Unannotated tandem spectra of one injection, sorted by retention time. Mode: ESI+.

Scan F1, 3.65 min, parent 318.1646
MZ        rel. int.
===================
111.041   881
189.040   999
233.070   881

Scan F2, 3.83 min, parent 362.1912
MZ        rel. int.
===================
133.086   58
145.018   117
163.027   62
174.075   52
189.044   49
206.927   50
233.064   67
359.685   151
360.183   106
362.189   999

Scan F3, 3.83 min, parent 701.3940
MZ        rel. int.
===================
701.393   999

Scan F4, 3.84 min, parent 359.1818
MZ        rel. int.
===================
115.038   223
145.014   299
177.109   208
189.042   214
196.085   400
216.121   474
227.101   196
233.067   497
240.109   175
251.081   217
277.093   287
315.157   235
337.167   441
359.180   999

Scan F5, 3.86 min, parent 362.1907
MZ        rel. int.
===================
359.686   291
362.188   999

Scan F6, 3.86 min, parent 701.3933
MZ        rel. int.
===================
701.391   999

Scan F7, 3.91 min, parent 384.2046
MZ        rel. int.
===================
178.122   29
205.131   128
305.161   25
381.701   47
382.200   38
384.202   999

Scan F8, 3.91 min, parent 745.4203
MZ        rel. int.
===================
745.418   999

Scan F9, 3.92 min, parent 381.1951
MZ        rel. int.
===================
133.082   204
177.112   174
189.043   202
196.084   461
209.048   178
218.100   183
227.057   178
233.070   437
240.108   168
262.121   158
277.096   360
321.113   245
359.191   177
381.193   999

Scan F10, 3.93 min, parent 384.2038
MZ        rel. int.
===================
189.041   170
209.048   124
245.070   156
263.078   107
384.203   999

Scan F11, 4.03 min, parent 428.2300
MZ        rel. int.
===================
144.074   22
177.111   23
233.069   55
277.094   23
425.222   41
425.725   50
426.224   24
426.716   22
428.229   999

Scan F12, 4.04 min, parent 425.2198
MZ        rel. int.
===================
133.086   205
145.016   126
161.064   97
177.112   146
202.107   97
207.052   109
218.102   122
220.931   145
233.070   146
240.110   160
262.123   139
277.093   165
321.121   123
425.219   999

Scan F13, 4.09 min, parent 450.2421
MZ        rel. int.
===================
166.091   39
177.110   31
189.043   29
447.232   62
447.736   57
450.243   999

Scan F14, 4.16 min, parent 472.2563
MZ        rel. int.
===================
133.084   72
233.072   33
469.249   48
469.754   38
472.254   999

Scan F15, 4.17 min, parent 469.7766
MZ        rel. int.
===================
177.112   999

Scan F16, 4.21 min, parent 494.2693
MZ        rel. int.
===================
144.074   69
491.255   43
491.761   39
494.269   999

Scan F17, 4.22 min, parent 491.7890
MZ        rel. int.
===================
133.084   835
177.113   999
469.236   408

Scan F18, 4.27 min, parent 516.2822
MZ        rel. int.
===================
133.082   30
144.076   31
177.110   29
513.276   47
513.775   101
516.281   999

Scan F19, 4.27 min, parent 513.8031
MZ        rel. int.
===================
133.085   999
144.077   796
166.088   732
177.116   668

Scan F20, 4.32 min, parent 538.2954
MZ        rel. int.
===================
133.086   36
144.076   48
535.288   46
535.790   40
538.295   999

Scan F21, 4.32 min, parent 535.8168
MZ        rel. int.
===================
133.084   999
144.068   631
177.112   941

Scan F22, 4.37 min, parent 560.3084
MZ        rel. int.
===================
144.075   42
221.133   45
557.298   36
557.797   73
560.307   999

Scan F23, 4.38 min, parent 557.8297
MZ        rel. int.
===================
133.087   860
140.108   999

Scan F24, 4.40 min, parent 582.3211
MZ        rel. int.
===================
133.084   33
144.076   41
166.091   25
177.109   34
221.146   21
579.313   33
579.819   38
582.323   999

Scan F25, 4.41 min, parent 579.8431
MZ        rel. int.
===================
133.087   629
144.076   999
166.089   525
177.109   534
221.140   418

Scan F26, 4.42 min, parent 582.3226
MZ        rel. int.
===================
133.084   50
144.077   70
166.088   43
582.322   999

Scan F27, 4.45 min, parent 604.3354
MZ        rel. int.
===================
133.087   27
144.075   16
177.111   14
210.114   18
221.137   15
601.338   32
601.829   22
604.334   999

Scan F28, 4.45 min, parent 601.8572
MZ        rel. int.
===================
133.087   652
144.076   657
166.093   711
177.111   999
188.102   619

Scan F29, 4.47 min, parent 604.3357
MZ        rel. int.
===================
133.085   92
604.335   999

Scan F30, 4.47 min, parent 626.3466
MZ        rel. int.
===================
133.084   34
166.092   15
177.110   33
188.105   23
221.140   14
623.329   30
623.841   31
626.348   999

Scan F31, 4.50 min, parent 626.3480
MZ        rel. int.
===================
133.085   40
144.076   39
166.087   46
177.112   29
188.097   25
623.342   50
623.844   36
626.348   999

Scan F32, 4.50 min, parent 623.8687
MZ        rel. int.
===================
133.083   617
144.077   999

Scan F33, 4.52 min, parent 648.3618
MZ        rel. int.
===================
133.086   29
144.076   39
166.090   23
177.111   18
188.100   14
221.141   12
645.357   31
646.352   19
646.842   14
648.360   999

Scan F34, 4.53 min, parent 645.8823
MZ        rel. int.
===================
133.084   387
144.076   999
166.090   610
177.111   964
178.113   271
188.100   494

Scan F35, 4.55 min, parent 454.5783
MZ        rel. int.
===================
133.084   221
163.021   153
177.111   241
183.077   186
189.042   245
207.054   211
233.067   289
240.113   152
251.077   184
259.080   190
262.122   176
277.094   308
278.088   190
452.905   999

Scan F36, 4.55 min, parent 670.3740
MZ        rel. int.
===================
133.087   21
144.075   49
166.089   37
177.110   24
221.134   19
667.365   28
668.373   18
670.374   999

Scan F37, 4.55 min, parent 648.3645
MZ        rel. int.
===================
124.080   58
133.086   147
144.079   61
177.112   67
648.359   999

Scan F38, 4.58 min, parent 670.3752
MZ        rel. int.
===================
133.085   90
144.073   47
177.112   38
188.103   50
667.366   34
670.374   999

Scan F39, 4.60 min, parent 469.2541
MZ        rel. int.
===================
133.084   295
144.079   124
177.111   331
205.090   124
218.097   121
233.070   378
240.117   120
251.081   223
277.097   258
321.122   155
365.146   166
419.224   115
467.248   619
469.251   999

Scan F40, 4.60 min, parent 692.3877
MZ        rel. int.
===================
133.086   29
144.073   72
177.113   50
188.106   27
689.878   31
690.368   37
692.386   999

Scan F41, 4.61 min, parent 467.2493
MZ        rel. int.
===================
133.084   525
144.074   576
177.111   469
189.043   298
233.064   798
277.093   327
321.118   341
381.174   310
467.247   999

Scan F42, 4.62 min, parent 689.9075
MZ        rel. int.
===================
133.085   837
144.077   525
166.090   498
177.112   999
188.099   695
210.116   557

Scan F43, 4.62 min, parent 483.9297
MZ        rel. int.
===================
133.085   134
144.078   64
177.109   170
188.102   169
189.044   82
207.054   94
218.096   67
233.072   105
262.123   69
277.091   90
321.126   64
481.921   475
482.256   423
483.928   999

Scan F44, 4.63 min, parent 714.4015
MZ        rel. int.
===================
133.086   26
144.075   45
166.089   106
177.111   31
221.134   37
711.397   64
712.392   29
714.399   999

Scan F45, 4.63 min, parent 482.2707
MZ        rel. int.
===================
133.086   999
144.074   516
145.017   334
161.062   465
166.091   368
177.113   470
189.043   551
210.115   421
218.098   314
233.070   690
240.114   521
251.079   305
262.127   358
321.123   336

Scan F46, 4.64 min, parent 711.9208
MZ        rel. int.
===================
133.085   699
144.077   999
166.089   398
177.111   461
188.099   461

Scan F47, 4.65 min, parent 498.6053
MZ        rel. int.
===================
133.084   104
144.076   86
166.090   69
177.116   62
188.103   58
189.040   81
210.119   70
221.140   73
233.067   73
277.097   53
432.065   57
496.598   299
496.932   358
498.604   999

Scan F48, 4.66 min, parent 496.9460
MZ        rel. int.
===================
133.086   843
144.077   587
166.087   620
177.110   871
196.085   448
207.053   392
210.114   356
218.096   501
221.137   356
233.070   999
240.110   303
277.096   758
365.142   336
429.076   332

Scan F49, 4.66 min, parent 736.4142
MZ        rel. int.
===================
166.088   52
177.112   40
188.102   37
210.114   34
733.408   39
736.411   999

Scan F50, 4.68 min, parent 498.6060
MZ        rel. int.
===================
133.087   314
144.076   160
166.087   162
177.113   163
189.041   122
207.053   110
221.137   192
233.073   169
277.093   89
321.123   84
481.252   110
496.599   272
496.932   303
498.604   999

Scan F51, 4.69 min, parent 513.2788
MZ        rel. int.
===================
133.087   58
144.076   123
161.050   31
166.089   85
177.111   47
188.104   33
189.042   38
233.073   45
277.095   39
303.108   38
331.169   37
511.274   273
511.609   421
513.280   999

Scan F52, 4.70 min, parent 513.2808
MZ        rel. int.
===================
133.086   104
144.075   221
145.017   54
166.090   126
174.071   50
177.112   137
189.041   91
196.083   87
221.138   60
233.065   68
251.078   48
511.274   372
511.608   424
513.280   999

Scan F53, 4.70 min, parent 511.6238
MZ        rel. int.
===================
102.067   256
124.081   398
133.084   813
144.075   565
166.087   895
174.072   362
177.111   999
188.100   266
196.085   270
207.053   242
233.066   433
287.148   290
437.230   354
481.268   376

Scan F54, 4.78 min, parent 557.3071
MZ        rel. int.
===================
133.087   113
144.075   136
155.096   37
166.088   79
177.112   72
188.104   54
189.045   44
199.092   39
210.116   33
233.069   44
262.115   31
555.301   231
555.636   282
557.305   999

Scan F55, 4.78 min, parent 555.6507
MZ        rel. int.
===================
124.078   256
133.086   579
138.029   379
144.075   999
166.088   587
174.073   394
177.112   896
188.101   515
218.095   238
221.137   438
233.069   484
240.107   238
254.135   266
540.623   327

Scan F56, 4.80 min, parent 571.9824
MZ        rel. int.
===================
131.073   31
133.085   100
144.076   107
166.088   98
177.111   73
188.099   63
233.071   32
254.140   34
262.132   35
277.093   33
375.195   41
569.976   172
570.310   165
571.982   999

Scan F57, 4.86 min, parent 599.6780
MZ        rel. int.
===================
133.087   759
144.075   999
166.092   445
177.110   929
188.099   469
254.148   523

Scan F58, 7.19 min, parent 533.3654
MZ        rel. int.
===================
533.364   999

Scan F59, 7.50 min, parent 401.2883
MZ        rel. int.
===================
296.294   485
297.297   127
298.301   16
401.288   999

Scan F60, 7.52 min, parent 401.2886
MZ        rel. int.
===================
281.247   15
296.294   448
297.298   108
298.299   14
399.177   13
401.288   999

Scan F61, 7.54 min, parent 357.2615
MZ        rel. int.
===================
255.225   55
296.293   114
297.293   25
357.260   999

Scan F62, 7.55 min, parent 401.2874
MZ        rel. int.
===================
142.938   49
281.246   66
296.295   999
297.297   198
298.301   65
399.176   105
401.286   731

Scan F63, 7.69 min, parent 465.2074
MZ        rel. int.
===================
191.035   42
365.143   60
383.156   81
384.162   34
385.291   999
386.294   257
387.302   35
401.164   101
402.171   44
419.176   134
420.177   35
437.185   55

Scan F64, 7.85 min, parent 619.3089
MZ        rel. int.
===================
184.042   26
239.082   22
499.358   108
500.364   44
539.350   17
619.308   999

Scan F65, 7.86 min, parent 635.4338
MZ        rel. int.
===================
317.045   23
596.602   20
635.432   999

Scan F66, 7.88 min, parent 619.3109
MZ        rel. int.
===================
499.355   81
500.351   49
539.351   46
617.362   64
619.310   999

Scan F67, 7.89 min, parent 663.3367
MZ        rel. int.
===================
543.383   30
544.382   30
661.402   32
663.333   999

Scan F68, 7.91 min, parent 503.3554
MZ        rel. int.
===================
371.158   23
433.191   30
503.354   999

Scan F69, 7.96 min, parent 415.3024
MZ        rel. int.
===================
295.262   112
296.265   44
415.301   999

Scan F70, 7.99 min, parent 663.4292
MZ        rel. int.
===================
663.328   127
663.426   999

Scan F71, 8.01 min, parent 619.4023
MZ        rel. int.
===================
617.417   45
619.405   999

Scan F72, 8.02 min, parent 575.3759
MZ        rel. int.
===================
573.324   47
575.377   999

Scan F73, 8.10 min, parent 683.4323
MZ        rel. int.
===================
385.170   29
683.433   999

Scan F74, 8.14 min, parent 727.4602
MZ        rel. int.
===================
727.460   999

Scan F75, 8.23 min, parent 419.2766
MZ        rel. int.
===================
127.040   23
171.063   43
293.135   72
297.280   131
298.281   87
333.168   36
419.274   999

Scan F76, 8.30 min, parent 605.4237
MZ        rel. int.
===================
605.421   999
605.515   42

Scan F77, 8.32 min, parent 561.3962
MZ        rel. int.
===================
561.397   999

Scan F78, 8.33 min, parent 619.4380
MZ        rel. int.
===================
617.423   50
619.437   999

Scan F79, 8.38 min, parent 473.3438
MZ        rel. int.
===================
472.798   58
473.341   999

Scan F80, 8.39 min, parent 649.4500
MZ        rel. int.
===================
649.448   999

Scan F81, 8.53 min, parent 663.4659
MZ        rel. int.
===================
629.900   18
663.465   999

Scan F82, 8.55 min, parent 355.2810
MZ        rel. int.
===================
353.350   114
355.279   999

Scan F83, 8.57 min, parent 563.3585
MZ        rel. int.
===================
144.076   35
177.111   26
427.207   34
428.206   37
560.346   36
560.848   29
561.393   106
563.356   999

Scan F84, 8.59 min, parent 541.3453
MZ        rel. int.
===================
133.088   33
144.079   59
166.087   35
177.112   27
188.097   26
333.184   34
340.318   51
525.284   27
538.338   33
538.831   44
541.343   999

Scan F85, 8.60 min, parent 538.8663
MZ        rel. int.
===================
144.075   595
177.111   925
188.102   473
333.188   508
340.322   999
377.214   842

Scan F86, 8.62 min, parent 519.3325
MZ        rel. int.
===================
133.087   30
144.076   58
162.987   21
177.109   37
210.114   24
333.184   59
516.328   30
516.832   32
517.320   23
517.364   42
519.331   999

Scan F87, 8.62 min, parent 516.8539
MZ        rel. int.
===================
133.088   838
166.090   859
177.109   999
188.104   530
289.164   680
375.193   566
377.214   482

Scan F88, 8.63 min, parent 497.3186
MZ        rel. int.
===================
133.084   25
177.112   24
289.164   28
481.264   32
494.311   55
494.810   48
497.319   999

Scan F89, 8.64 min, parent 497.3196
MZ        rel. int.
===================
133.084   33
144.074   20
166.090   30
177.110   18
333.186   62
375.201   18
494.316   26
494.808   60
495.305   23
497.318   999

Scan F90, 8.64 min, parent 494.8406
MZ        rel. int.
===================
144.077   867
166.086   436
177.110   999
289.161   284
333.188   373
377.207   308
437.234   277
472.798   277
481.255   250

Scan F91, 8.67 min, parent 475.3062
MZ        rel. int.
===================
144.077   33
177.116   33
233.067   26
289.163   28
311.292   58
312.292   40
333.192   56
377.210   34
435.215   26
472.295   52
472.800   51
473.299   28
473.348   38
475.304   999

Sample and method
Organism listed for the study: Homo sapiens
Instrument: maXis
Health: no asthma
Material: child mattress dust
Data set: Mattress Dust
